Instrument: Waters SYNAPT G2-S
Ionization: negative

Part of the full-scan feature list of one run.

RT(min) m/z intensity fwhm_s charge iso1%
8.86 533.355 1.3e2 34 - -
8.86 275.166 1.3e2 17 - -
8.86 153.982 1.2e2 38 - -
8.86 223.033 1.2e2 41 - -
8.91 369.166 1.8e2 47 - -
8.91 377.074 1.5e2 55 - -
8.96 237.081 2.3e2 119 - -
8.96 185.089 2.2e2 212 - -
8.96 339.170 2.0e2 26 - -
8.96 263.166 1.9e2 96 - -
8.96 667.470 1.9e2 26 - -
8.96 817.445 1.6e2 29 - -
8.96 287.222 1.5e2 23 - -
9.01 367.146 1.6e2 26 - -
9.01 194.995 1.5e2 15 - -
9.01 440.166 1.5e2 23 - -
9.06 942.561 2.8e2 93 - -
9.06 338.199 1.9e2 61 - -
9.06 206.014 1.7e2 99 - -
9.06 505.327 1.7e2 76 - -
9.06 639.441 1.4e2 29 - -
9.06 214.056 1.4e2 20 - -
9.06 379.165 1.3e2 21 - -
9.11 387.101 2.5e2 326 - -
9.11 582.493 2.3e2 102 - -
9.11 239.094 1.8e2 99 - -
9.11 197.027 1.2e2 21 - -
9.16 491.334 2.6e2 142 1 45
9.16 223.138 2.1e2 113 - -
9.16 136.994 1.8e2 49 - -
9.16 249.118 1.8e2 32 - -
9.16 144.992 1.6e2 70 - -
9.16 301.162 1.4e2 23 - -
9.16 365.153 1.4e2 29 - -
9.24 267.159 3.1e2 145 - -
9.24 344.127 2.8e2 105 - -
9.24 260.109 2.2e2 443 - -
9.24 238.075 2.1e2 64 - -
9.24 485.327 1.8e2 38 - -
9.24 409.295 1.7e2 32 - -
9.24 323.119 1.5e2 32 - -
9.24 329.190 1.4e2 20 - -
9.24 287.148 1.4e2 23 - -
9.24 290.061 1.3e2 46 - -
9.29 229.955 3.0e2 212 - -
9.29 367.348 2.6e2 107 - -
9.29 227.132 2.6e2 81 - -
9.29 383.340 2.6e2 122 - -
9.29 313.101 2.5e2 78 - -
9.29 270.208 2.4e2 148 - -
9.29 250.148 2.3e2 69 - -
9.29 102.968 2.2e2 35 - -
9.29 269.138 2.2e2 104 - -
9.29 369.163 2.2e2 38 - -
9.29 257.212 2.0e2 52 - -
9.29 237.153 2.0e2 26 - -
9.29 251.167 1.9e2 24 - -
9.29 336.223 1.9e2 113 - -
9.29 283.153 1.9e2 84 - -
9.29 269.175 1.9e2 40 - -
9.29 468.196 1.7e2 55 - -
9.29 210.082 1.7e2 21 - -
9.29 285.241 1.7e2 75 - -
9.29 197.160 1.6e2 23 - -
9.29 101.953 1.6e2 17 - -
9.29 413.220 1.5e2 38 - -
9.29 281.102 1.5e2 32 - -
9.29 309.202 1.5e2 72 - -
9.34 313.197 2.8e2 110 - -
9.34 281.174 2.2e2 353 - -
9.34 331.117 1.8e2 35 - -
9.34 395.249 1.7e2 23 - -
9.34 171.074 1.7e2 98 - -
9.34 225.153 1.7e2 52 - -
9.34 354.196 1.5e2 99 - -
9.34 117.930 1.5e2 23 - -
9.34 257.140 1.4e2 52 - -
9.39 158.901 2.3e2 87 - -
9.39 367.204 2.1e2 108 - -
9.39 323.148 2.1e2 69 - -
9.39 342.196 1.9e2 35 - -
9.39 333.200 1.8e2 52 - -
9.39 251.131 1.7e2 26 - -
9.39 185.016 1.6e2 81 - -
9.44 311.218 2.5e2 125 - -
9.44 267.197 1.6e2 37 - -
9.44 345.131 1.5e2 41 - -
9.44 349.231 1.5e2 32 - -
9.44 215.170 1.2e2 20 - -
9.49 208.991 2.4e2 136 - -
9.49 653.455 2.2e2 107 - -
9.49 196.991 2.0e2 87 - -
9.49 514.298 2.0e2 21 - -
9.49 517.358 1.4e2 18 - -
9.54 313.166 3.0e2 84 - -
9.54 571.464 2.2e2 70 - -
9.54 467.261 1.7e2 58 - -
9.54 481.274 1.6e2 18 - -
9.54 220.151 1.5e2 29 - -
9.54 243.182 1.4e2 32 - -
9.54 439.255 1.3e2 20 - -
9.59 487.284 2.2e2 47 - -
9.59 517.363 2.1e2 90 - -
9.59 183.012 1.8e2 84 - -
9.64 118.977 2.7e2 156 - -
9.64 241.047 2.6e2 35 - -
9.64 395.230 2.4e2 41 - -
9.64 333.129 2.1e2 93 - -
9.64 287.219 1.4e2 55 - -
9.64 433.315 1.2e2 26 - -
9.72 181.017 2.6e2 75 - -
9.72 190.894 2.1e2 23 - -
9.72 554.229 2.0e2 44 - -
9.72 223.012 1.9e2 20 - -
9.72 297.167 1.8e2 37 - -
9.72 287.184 1.8e2 151 - -
9.72 485.253 1.5e2 20 - -
9.72 561.453 1.4e2 32 - -
9.72 527.284 1.4e2 17 - -
9.77 322.208 2.3e2 145 - -
9.77 529.397 2.3e2 52 - -
9.77 153.982 1.8e2 35 - -
9.77 315.189 1.5e2 23 - -
9.77 503.294 1.3e2 99 - -
9.77 69.008 1.3e2 17 - -
9.77 384.923 1.2e2 41 - -
9.82 313.100 2.4e2 151 - -
9.82 209.098 2.2e2 26 - -
9.82 286.142 2.0e2 131 - -
9.87 421.211 2.6e2 104 - -
9.87 378.144 2.2e2 32 - -
9.87 341.262 2.1e2 18 - -
9.87 251.096 1.9e2 49 - -
9.87 254.043 1.6e2 26 - -
9.87 146.994 1.6e2 18 - -
9.87 323.146 1.5e2 63 - -
9.87 327.252 1.5e2 35 - -
9.87 308.149 1.3e2 52 - -
9.87 189.063 1.2e2 38 - -
9.92 788.918 2.9e2 23 - -
9.92 410.148 2.7e2 119 - -
9.92 202.035 2.5e2 419 - -
9.92 806.348 1.9e2 136 - -
9.92 161.903 1.9e2 66 - -
9.92 451.193 1.6e2 49 - -
9.92 481.274 1.5e2 81 - -
9.92 339.169 1.4e2 29 - -
9.92 951.594 1.3e2 35 - -
9.92 1032.488 1.2e2 15 - -
9.97 316.943 2.8e2 334 - -
9.97 251.020 2.5e2 58 - -
9.97 229.147 2.4e2 93 - -
9.97 369.164 2.1e2 151 - -
9.97 295.155 1.8e2 26 - -
9.97 164.904 1.7e2 47 - -
9.97 310.143 1.6e2 44 - -
9.97 373.157 1.4e2 23 - -
9.97 244.987 1.4e2 58 - -
9.97 209.159 1.4e2 23 - -
10.02 293.209 2.2e2 70 - -
10.02 281.139 1.8e2 93 - -
10.02 327.258 1.7e2 63 - -
10.02 181.060 1.7e2 70 - -
10.02 411.153 1.6e2 35 - -
10.07 950.598 2.8e2 35 - -
10.07 323.161 2.3e2 151 - -
10.07 144.992 2.0e2 133 - -
10.07 377.073 1.9e2 58 - -
10.07 817.446 1.8e2 38 - -
10.07 443.282 1.8e2 95 - -
10.07 136.901 1.6e2 55 - -
10.07 181.007 1.5e2 38 - -
10.07 251.166 1.5e2 20 - -
10.07 179.007 1.4e2 40 - -
10.12 161.022 2.8e2 128 - -
10.12 313.170 2.5e2 93 - -
10.12 653.456 2.2e2 67 - -
10.12 183.013 1.7e2 20 - -
10.12 196.069 1.3e2 29 - -
10.12 215.040 1.1e2 26 - -
10.20 342.192 2.9e2 405 - -
10.20 554.229 2.9e2 32 - -
10.20 940.588 2.3e2 29 - -
10.20 394.159 2.3e2 29 - -
10.20 310.145 2.1e2 93 - -
10.20 401.110 1.9e2 69 - -
10.20 159.074 1.9e2 98 - -
10.20 469.263 1.6e2 37 - -
10.20 439.253 1.6e2 52 - -
10.20 497.309 1.6e2 107 - -
10.20 190.018 1.5e2 35 - -
10.20 227.169 1.2e2 29 - -
10.25 441.233 2.4e2 180 - -
10.25 211.139 2.1e2 98 - -
10.25 377.150 1.9e2 128 - -
10.25 295.185 1.4e2 34 - -
10.25 455.123 1.3e2 32 - -
10.25 397.147 1.2e2 32 - -
10.30 724.451 3.0e2 87 - -
10.30 343.206 2.3e2 64 - -
